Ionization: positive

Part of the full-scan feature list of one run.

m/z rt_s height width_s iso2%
843.809 210 2.8e3 3 -
162.007 210 2.3e3 37 -
213.160 210 2.1e3 2 -
331.210 210 1.1e4 4 -
262.073 210 6.4e3 2 -
318.877 211 1.2e4 1 -
188.918 211 1.0e4 1 -
151.035 211 6.7e3 131 -
280.096 211 5.5e3 1 -
100.112 211 5.0e3 1 -
361.869 211 2.4e3 3 -
165.982 211 2.2e3 12 -
239.966 211 1.3e4 129 -
185.022 211 8.9e3 46 -
98.984 211 5.6e3 3 -
183.077 211 3.6e3 2 -
173.929 211 3.1e3 261 -
241.999 211 2.4e3 5 -
240.965 211 2.2e3 7 -
272.936 212 1.1e4 6 -
274.965 212 3.4e3 7 -
646.093 212 2.5e3 2 -
245.917 212 2.8e3 11 -
171.149 213 1.3e4 2 -
620.258 213 2.6e3 2 -
203.034 213 2.8e3 34 -
712.049 214 6.0e3 2 -
218.977 214 2.6e3 3 -
678.571 214 4.3e3 3 -
816.801 214 2.3e3 3 -
847.714 214 2.2e3 2 -
678.773 214 4.0e3 2 -
847.964 214 3.7e3 3 -
678.973 214 3.2e3 2 -
648.769 214 3.1e3 3 -
678.373 214 2.9e3 2 -
816.607 214 2.8e3 3 -
816.403 214 2.6e3 2 -
260.925 214 3.5e3 47 -
286.203 215 6.5e3 2 -
199.188 215 4.3e3 112 -
245.917 215 2.6e3 2 -
703.574 215 2.1e3 17 -
209.202 215 3.2e3 3 -
815.423 215 2.9e3 3 -
229.942 215 2.1e3 5 -
168.023 216 3.2e3 122 -
815.601 216 2.9e3 3 -
695.882 216 5.5e3 2 -
218.974 216 2.6e3 13 -
714.861 216 2.3e3 2 -
970.429 216 2.3e3 3 -
236.168 217 6.8e3 4 -
607.555 217 2.4e3 2 -
607.805 217 2.2e3 2 -
118.064 217 8.2e3 3 -
199.131 217 6.2e3 2 -
295.049 217 6.0e3 3 -
217.104 218 1.2e4 3 -
241.999 218 2.6e3 5 -
105.033 218 2.4e3 2 -
646.576 218 1.7e4 2 -
646.324 218 1.2e4 3 -
861.426 218 5.4e3 3 -
236.999 218 3.8e3 33 -
312.151 219 3.5e3 2 -
656.063 219 2.8e3 3 -
274.968 219 3.2e3 3 -
240.965 219 2.4e3 11 -
234.203 219 4.0e3 3 -
768.253 219 3.7e3 3 -
331.204 219 8.5e3 2 -
921.904 219 4.0e3 2 -
922.107 219 3.4e3 3 -
922.301 219 2.6e3 3 -
218.151 220 5.3e3 161 -
282.907 220 4.6e3 6 -
768.420 220 4.4e3 3 -
921.704 220 3.0e3 3 -
118.122 221 7.8e3 8 -
204.888 221 2.3e3 75 -
737.239 221 1.1e4 3 -
245.914 221 2.6e3 3 -
892.469 221 2.4e3 3 -
884.680 221 1.3e4 3 -
737.400 221 1.2e4 3 -
884.881 221 1.1e4 3 -
884.480 221 9.3e3 3 -
885.082 221 7.3e3 3 -
737.737 221 7.1e3 3 -
737.066 221 4.1e3 3 -
885.279 221 4.1e3 3 -
884.281 221 3.8e3 3 -
743.726 221 2.8e3 3 -
892.266 221 2.5e3 3 -
743.561 221 2.3e3 2 -
278.027 221 2.2e3 26 -
868.401 221 2.2e3 3 -
342.079 222 4.5e3 2 -
115.961 222 2.4e3 27 -
